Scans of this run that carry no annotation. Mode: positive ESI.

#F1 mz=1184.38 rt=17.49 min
s >33%: m/z 745.64, 789.51, 800.50, 811.54
m 8-33%: m/z 627.56, 643.71, 685.50, 725.48, 767.45, 778.55, 787.62, 790.67, 801.33, 812.55, 1161.81
w <8%: m/z 585.63, 746.74, 810.84

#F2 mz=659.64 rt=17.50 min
s >33%: m/z 543.45, 641.53, 659.64
m 8-33%: m/z 449.53, 509.46, 544.53, 599.44
w <8%: m/z 467.61, 491.58, 527.47, 601.52, 615.74, 629.63, 642.59

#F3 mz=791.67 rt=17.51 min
s >33%: m/z 747.60
m 8-33%: m/z 687.71, 731.57
w <8%: m/z 555.62, 573.64, 686.67, 745.62

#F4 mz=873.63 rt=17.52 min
s >33%: m/z 569.53, 725.61, 767.64, 785.62, 829.64
m 8-33%: m/z 509.64, 769.65, 813.64, 855.62
w <8%: m/z 551.53, 665.60, 707.63, 743.73, 787.66, 795.64, 811.66

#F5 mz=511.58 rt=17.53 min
s >33%: m/z 433.45, 451.43, 493.43
m 8-33%: m/z 379.46, 397.45, 415.48
w <8%: m/z 255.23, 335.28, 361.35, 377.40, 393.46, 395.38, 405.56, 423.53, 469.58, 475.44

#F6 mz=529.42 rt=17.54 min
s >33%: m/z 451.43, 511.46
m 8-33%: m/z 379.40, 397.50, 415.42, 433.51, 469.49, 493.38

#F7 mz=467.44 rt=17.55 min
s >33%: m/z 449.45
m 8-33%: m/z 338.44, 431.49
w <8%: m/z 195.28, 237.20, 253.15, 291.41, 293.29, 309.34, 311.34, 319.34, 331.47, 337.32, 349.34, 365.45, 377.51, 395.44, 413.41

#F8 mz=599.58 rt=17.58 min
s >33%: m/z 449.45
m 8-33%: m/z 431.41, 467.53, 581.59
w <8%: m/z 363.38, 377.41, 413.30, 555.56

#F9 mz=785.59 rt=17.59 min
s >33%: m/z 567.57, 741.52
m 8-33%: m/z 681.58, 723.62, 725.53, 767.51
w <8%: m/z 507.51, 549.57, 663.63, 699.69

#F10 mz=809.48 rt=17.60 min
s >33%: m/z 683.56, 723.51, 765.37
m 8-33%: m/z 583.62, 625.49, 641.59, 787.38
w <8%: m/z 591.45, 633.37, 663.67, 665.58, 705.49, 741.62, 743.67, 744.60, 745.68, 789.59, 790.72

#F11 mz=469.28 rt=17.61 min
s >33%: m/z 451.42
m 8-33%: m/z 379.38, 397.47, 433.52, 441.52
w <8%: m/z 255.24, 289.29, 293.38, 311.32, 335.36, 337.48, 361.31, 363.45, 367.34, 391.59, 393.30, 415.32, 423.52

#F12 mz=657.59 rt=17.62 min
s >33%: m/z 541.49, 639.64
m 8-33%: m/z 523.38, 525.55, 542.53, 627.48, 640.65, 642.58, 643.54, 657.60
w <8%: m/z 383.27, 489.55, 493.42, 507.63, 599.38, 628.66

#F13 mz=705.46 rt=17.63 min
s >33%: m/z 645.60, 686.97, 687.64
m 8-33%: m/z 379.29, 415.44, 433.49, 451.51, 469.50, 487.49, 661.64
w <8%: m/z 393.25, 397.31, 615.69, 627.39, 633.64, 644.58, 647.71, 669.67

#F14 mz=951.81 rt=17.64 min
s >33%: m/z 907.67, 933.60
m 8-33%: m/z 889.68
w <8%: m/z 697.63, 829.65, 847.76

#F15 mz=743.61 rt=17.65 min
s >33%: m/z 683.61, 699.60
m 8-33%: m/z 525.50, 623.56, 639.54, 725.59
w <8%: m/z 507.45, 625.56, 657.57, 665.56, 681.54

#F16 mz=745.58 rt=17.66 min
s >33%: m/z 701.54
m 8-33%: m/z 509.49, 527.62, 641.59, 685.61, 727.56
w <8%: m/z 659.69, 667.44, 683.54, 684.66, 709.65

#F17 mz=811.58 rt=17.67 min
s >33%: m/z 643.64, 685.62, 725.68, 767.74
m 8-33%: m/z 585.76, 625.59, 627.62, 635.42, 667.71, 684.99, 707.52, 724.98, 743.57
w <8%: m/z 593.69, 642.90, 723.41, 767.11, 788.99

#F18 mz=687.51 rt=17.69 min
s >33%: m/z 451.49, 627.70, 643.66, 669.59
m 8-33%: m/z 379.44, 397.43, 425.43, 433.46, 469.46, 615.59, 627.02
w <8%: m/z 393.53, 415.52, 439.53, 525.38, 609.48, 651.65, 687.67

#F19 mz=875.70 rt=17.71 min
s >33%: m/z 787.65, 831.57
m 8-33%: m/z 553.58, 571.57, 727.60, 771.69, 815.57, 857.65
w <8%: m/z 493.60, 511.60, 570.57, 745.70, 789.72, 813.63

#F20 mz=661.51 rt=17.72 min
s >33%: m/z 643.63
m 8-33%: m/z 433.54, 451.55, 601.57, 603.70, 652.70
w <8%: m/z 343.68, 367.43, 415.44, 469.19, 469.80, 511.46, 583.55

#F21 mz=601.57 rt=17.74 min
s >33%: m/z 433.54, 451.50, 469.42, 583.65
m 8-33%: m/z 293.22, 397.30, 541.63
w <8%: m/z 239.28, 273.13, 291.36, 309.27, 311.15, 339.50, 379.35, 381.34, 415.53, 471.45, 565.66

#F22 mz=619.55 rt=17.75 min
s >33%: m/z 451.40, 469.44, 487.39, 601.41
m 8-33%: m/z 471.61, 583.57
w <8%: m/z 293.28, 295.42, 302.79, 321.40, 369.59, 433.60, 443.39, 457.40, 505.09, 521.43, 529.59, 565.46

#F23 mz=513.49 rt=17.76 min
s >33%: m/z 435.39, 453.45, 495.49
m 8-33%: m/z 381.44, 399.36, 417.44
w <8%: m/z 241.23, 268.29, 298.21, 339.35, 355.45, 363.45, 379.31, 397.46, 477.47

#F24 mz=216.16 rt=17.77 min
s >33%: m/z 173.98, 188.07, 198.04
m 8-33%: m/z 171.07, 173.24, 199.10
w <8%: m/z 142.90, 147.96, 160.00, 161.91, 170.33

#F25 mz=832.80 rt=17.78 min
s >33%: m/z 789.67, 790.67
m 8-33%: m/z 788.90, 791.69, 814.61
w <8%: m/z 671.68, 728.66, 770.52, 772.62, 787.09, 787.87

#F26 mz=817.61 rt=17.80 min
s >33%: m/z 713.56, 757.60, 773.58
m 8-33%: m/z 365.28, 669.59, 701.56, 729.68, 731.68, 739.59, 755.64, 759.51, 799.53
w <8%: m/z 435.55, 495.59, 513.48, 599.61, 681.52, 695.62

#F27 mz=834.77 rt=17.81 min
s >33%: m/z 774.64, 790.62, 791.61, 816.62
m 8-33%: m/z 451.51, 452.42, 512.10, 529.63, 730.56, 746.74, 756.53, 772.55, 773.87, 789.71, 792.73, 798.53, 802.58, 817.62

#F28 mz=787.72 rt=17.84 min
s >33%: m/z 569.54, 727.69, 743.59
m 8-33%: m/z 551.61, 683.58, 725.66, 769.58
w <8%: m/z 491.66, 509.55, 623.69, 625.59, 665.69, 669.59, 701.56, 709.56

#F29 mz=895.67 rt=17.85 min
s >33%: m/z 667.66, 725.65, 851.51
m 8-33%: m/z 675.47, 683.57, 707.58, 747.57, 765.38, 807.54
w <8%: m/z 625.60, 665.56, 689.58, 705.53, 749.49, 809.67, 873.54

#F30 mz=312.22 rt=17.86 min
s >33%: m/z 294.41
m 8-33%: m/z 144.86, 158.39, 204.12, 224.13, 226.23, 256.84, 268.18, 270.98, 276.38, 282.89, 284.47, 297.25, 312.42
w <8%: m/z 155.98, 174.20, 253.11, 298.10

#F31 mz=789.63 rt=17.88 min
s >33%: m/z 745.71
m 8-33%: m/z 571.59, 685.64, 727.64, 729.61, 744.78, 771.53
w <8%: m/z 553.57

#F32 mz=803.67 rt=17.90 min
s >33%: m/z 585.50, 743.59, 759.61, 785.61
m 8-33%: m/z 567.50, 625.54, 681.67, 685.58, 699.65, 725.64, 741.65
w <8%: m/z 507.69, 525.57, 717.65

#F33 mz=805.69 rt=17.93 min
s >33%: m/z 743.57, 761.61, 787.66
m 8-33%: m/z 701.62, 745.64
w <8%: m/z 569.51, 587.68, 683.77, 719.75, 725.68, 727.67

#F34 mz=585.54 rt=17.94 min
s >33%: m/z 435.57, 453.42, 525.45, 567.49
m 8-33%: m/z 253.17, 295.21, 337.35, 363.49, 365.26, 383.46, 417.45
w <8%: m/z 255.19, 271.19, 279.21, 319.41, 347.54, 407.55, 493.57

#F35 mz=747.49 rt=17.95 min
s >33%: m/z 433.37, 451.48, 687.59, 703.58, 729.63
m 8-33%: m/z 397.36, 415.55, 493.54, 511.43, 529.54, 633.50, 643.66, 661.60, 669.64, 685.56, 686.51, 728.95
w <8%: m/z 651.52

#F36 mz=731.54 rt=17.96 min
s >33%: m/z 671.59, 687.54, 713.66
m 8-33%: m/z 417.54, 435.39, 453.48, 477.55, 495.58, 513.51, 653.35, 669.72
w <8%: m/z 399.44, 609.63, 627.71

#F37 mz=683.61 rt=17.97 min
s >33%: m/z 623.59
m 8-33%: m/z 487.39, 624.55
w <8%: m/z 547.53, 653.58, 665.57, 668.65

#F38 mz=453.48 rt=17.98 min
s >33%: m/z 238.09, 435.45
m 8-33%: m/z 407.42, 417.48
w <8%: m/z 239.29, 254.14, 257.23, 327.46, 337.42, 339.42, 351.42, 363.40, 365.35, 379.49, 381.50, 383.49, 399.41, 425.45

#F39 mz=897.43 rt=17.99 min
s >33%: m/z 685.71, 727.60, 853.48
m 8-33%: m/z 627.60, 635.59, 667.54, 669.59, 767.60, 809.57, 811.55, 875.55
w <8%: m/z 677.50, 707.68, 709.59, 725.54, 749.74, 787.80, 831.72

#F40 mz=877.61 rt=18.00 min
s >33%: m/z 789.70, 833.54
m 8-33%: m/z 553.59, 554.56, 555.56, 729.64, 773.66
w <8%: m/z 495.71, 572.62, 573.73, 728.76, 747.69, 787.69, 788.68, 791.60, 817.61, 831.68, 859.57

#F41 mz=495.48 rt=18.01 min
s >33%: m/z 417.46, 435.45
m 8-33%: m/z 381.45, 477.53
w <8%: m/z 215.34, 363.35, 379.46, 399.41, 453.40

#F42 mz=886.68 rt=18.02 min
s >33%: m/z 787.71, 831.50, 842.63, 853.54, 864.05, 864.66, 875.67
m 8-33%: m/z 683.51, 685.76, 727.57, 820.48, 832.60, 841.97, 851.51, 852.67, 873.59, 874.73, 876.66

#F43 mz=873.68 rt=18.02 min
s >33%: m/z 569.54, 785.63, 829.67
m 8-33%: m/z 725.62, 769.66, 855.62
w <8%: m/z 509.60, 665.66, 743.68, 787.67, 811.73, 813.69

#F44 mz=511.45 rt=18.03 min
s >33%: m/z 433.42, 451.46, 493.43
m 8-33%: m/z 379.43, 397.47, 415.54
w <8%: m/z 215.24, 227.28, 267.26, 285.32, 335.21, 351.41, 361.32, 377.42, 393.46, 452.57, 469.58, 475.49

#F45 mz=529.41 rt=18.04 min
s >33%: m/z 451.49, 511.41
m 8-33%: m/z 379.33, 397.42, 415.54, 433.40, 469.54, 493.50
w <8%: m/z 267.27, 377.36, 403.35, 429.43, 487.75

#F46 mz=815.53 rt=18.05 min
s >33%: m/z 727.59, 755.68, 771.61, 797.65
m 8-33%: m/z 415.52, 433.42, 451.53, 493.42, 693.62, 701.40, 711.72, 737.56, 753.63
w <8%: m/z 379.49, 397.57, 511.47, 683.61, 729.57

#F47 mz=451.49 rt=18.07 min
s >33%: m/z 433.49
m 8-33%: m/z 321.32, 335.44, 363.40, 377.43, 381.43, 405.47, 415.46, 423.36
w <8%: m/z 293.30, 307.29, 317.35, 325.32, 347.37, 349.33, 353.36, 379.39, 409.48

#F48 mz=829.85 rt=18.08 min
s >33%: m/z 785.55
m 8-33%: m/z 525.42, 725.59, 741.67, 769.58, 786.50, 811.57
w <8%: m/z 569.63, 611.64, 681.60, 742.68, 743.69, 770.71

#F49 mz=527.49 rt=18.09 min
s >33%: m/z 449.41, 467.49, 509.53
m 8-33%: m/z 395.42, 431.37
w <8%: m/z 195.01, 268.17, 273.39, 282.14, 365.39, 409.47, 411.39, 413.51, 435.41, 491.42, 527.45

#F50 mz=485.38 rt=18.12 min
s >33%: m/z 449.50, 467.40
m 8-33%: m/z 311.35, 337.40, 395.36, 413.49, 443.84
w <8%: m/z 268.22, 269.40, 270.30, 271.25, 293.30, 309.32, 349.37, 367.35, 391.35, 431.44, 461.85

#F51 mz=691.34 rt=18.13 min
s >33%: m/z 630.86, 631.64, 655.65, 673.73
m 8-33%: m/z 395.55, 397.28, 433.35, 437.47, 473.60, 511.40, 516.10, 613.72, 619.50, 647.52, 649.66, 671.36, 672.72, 676.75

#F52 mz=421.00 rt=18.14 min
s >33%: m/z 363.43, 390.77
m 8-33%: m/z 183.43, 188.32, 256.34, 333.37, 349.05, 361.37, 364.15, 377.35, 391.45, 393.31, 402.86, 403.77
w <8%: m/z 225.27, 262.41, 293.22, 399.62

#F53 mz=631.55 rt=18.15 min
s >33%: m/z 359.40, 377.55, 395.45, 413.50, 613.46
m 8-33%: m/z 201.08, 219.09, 253.40, 307.17, 451.42, 469.58, 587.54, 595.54
w <8%: m/z 295.68, 339.44, 341.48, 433.54, 518.03

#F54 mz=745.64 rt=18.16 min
s >33%: m/z 685.55, 701.53
m 8-33%: m/z 683.66, 727.55
w <8%: m/z 509.57, 527.56, 627.53, 641.61, 667.67, 687.68

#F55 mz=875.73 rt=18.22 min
s >33%: m/z 727.68, 787.65, 831.66
m 8-33%: m/z 553.61, 571.67, 771.73, 815.62
w <8%: m/z 493.54, 511.62, 667.66, 745.67, 789.66, 857.54

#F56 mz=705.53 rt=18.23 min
s >33%: m/z 451.48, 469.52, 686.88, 687.63
m 8-33%: m/z 487.31, 645.60, 669.56
w <8%: m/z 397.42, 433.54, 468.91, 644.54, 661.55, 685.79

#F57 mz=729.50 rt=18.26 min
s >33%: m/z 669.49, 685.56, 711.51
m 8-33%: m/z 433.50, 451.53, 511.64, 625.77, 651.67, 714.58
w <8%: m/z 415.50, 475.38, 493.45, 625.15, 639.69, 643.63, 667.61, 699.59

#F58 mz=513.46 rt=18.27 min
s >33%: m/z 268.13, 435.45, 453.48, 495.44
m 8-33%: m/z 381.48, 399.40, 417.57
w <8%: m/z 337.48, 363.36, 395.53, 397.54, 454.62, 477.44

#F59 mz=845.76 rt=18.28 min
s >33%: m/z 627.56, 801.60, 827.59
m 8-33%: m/z 609.68, 741.62, 783.68, 785.67
w <8%: m/z 567.67, 723.61

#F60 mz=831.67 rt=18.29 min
s >33%: m/z 787.64
m 8-33%: m/z 727.66, 743.59, 771.65, 813.50
w <8%: m/z 509.55, 527.63, 595.56, 683.59, 769.63

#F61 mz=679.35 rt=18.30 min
s >33%: m/z 267.31, 285.29, 511.37, 529.42
m 8-33%: m/z 415.51, 433.48, 451.49, 493.18, 547.50, 661.44, 670.33, 679.64
w <8%: m/z 303.22, 379.38, 469.39, 485.35, 507.48, 619.46

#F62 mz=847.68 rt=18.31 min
s >33%: m/z 743.64, 785.70, 787.58, 803.61, 829.61
m 8-33%: m/z 611.64, 628.77, 629.57, 725.71, 769.68
w <8%: m/z 569.71, 610.62, 627.57, 683.70, 742.99, 803.00

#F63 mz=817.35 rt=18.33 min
s >33%: m/z 756.79, 757.55, 773.74, 799.65
m 8-33%: m/z 365.24, 417.46, 569.50, 713.61, 729.77, 755.74, 772.88, 798.53, 801.69
w <8%: m/z 435.45, 495.56, 551.53, 669.73, 738.72

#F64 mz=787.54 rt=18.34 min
s >33%: m/z 727.53, 743.49
m 8-33%: m/z 569.54, 683.59, 725.59, 769.56
w <8%: m/z 509.54, 551.55, 623.63, 709.57

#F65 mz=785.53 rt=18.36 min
s >33%: m/z 681.62, 725.60, 741.58
m 8-33%: m/z 567.60, 699.68, 723.57, 767.58
w <8%: m/z 497.48, 507.55, 549.49, 621.57

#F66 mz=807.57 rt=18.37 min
s >33%: m/z 721.59, 763.60
m 8-33%: m/z 681.66, 745.75, 789.76
w <8%: m/z 703.64, 705.39, 727.65, 747.58, 762.93, 771.68

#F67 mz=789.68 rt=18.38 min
s >33%: m/z 729.55, 745.70, 771.60
m 8-33%: m/z 685.66, 727.64
w <8%: m/z 433.39, 553.54, 571.65, 711.71, 744.77

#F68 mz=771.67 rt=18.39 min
s >33%: m/z 553.60, 667.59, 727.60
m 8-33%: m/z 711.53
w <8%: m/z 493.59, 685.75

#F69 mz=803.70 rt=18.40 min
s >33%: m/z 743.56, 759.65
m 8-33%: m/z 625.60, 685.60, 699.73, 741.64, 785.62
w <8%: m/z 567.53, 585.59, 681.61, 725.68

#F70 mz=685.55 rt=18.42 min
s >33%: m/z 625.58
m 8-33%: m/z 624.68, 641.60
w <8%: m/z 449.51, 667.66

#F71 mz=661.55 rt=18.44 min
s >33%: m/z 547.54, 583.51, 601.58, 643.48
m 8-33%: m/z 397.46, 415.54, 433.44, 451.49
w <8%: m/z 253.13, 281.36, 309.47, 381.43, 469.48, 529.50, 557.30, 571.51, 644.22, 644.96

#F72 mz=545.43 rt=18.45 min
s >33%: m/z 467.54, 527.47
m 8-33%: m/z 283.20, 301.34, 411.43, 413.41, 431.46, 449.39, 485.58
w <8%: m/z 241.18, 255.22, 259.24, 265.30, 385.51, 395.48, 421.50, 439.53, 509.54

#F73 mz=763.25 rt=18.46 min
s >33%: m/z 681.58, 703.65
m 8-33%: m/z 519.49, 621.56, 703.03, 718.73, 719.63
w <8%: m/z 449.53, 467.47, 544.63, 545.51, 637.65, 677.56, 682.42, 701.66, 704.55, 744.63, 745.68

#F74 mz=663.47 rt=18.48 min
s >33%: m/z 435.50, 453.45, 549.52, 585.55, 603.44
m 8-33%: m/z 253.18, 289.22, 381.37, 417.45, 495.61, 513.51, 567.56, 645.55
w <8%: m/z 271.24, 363.50, 399.24, 403.52, 531.50

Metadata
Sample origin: Actaea racemosa
Mass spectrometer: LTQ XL
Material: seed extract
Data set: Analysis of botanicals and botanical supplements by LC-MS/MS-based molecular networking: approaches for annotating plant metabolites and authentication
MassIVE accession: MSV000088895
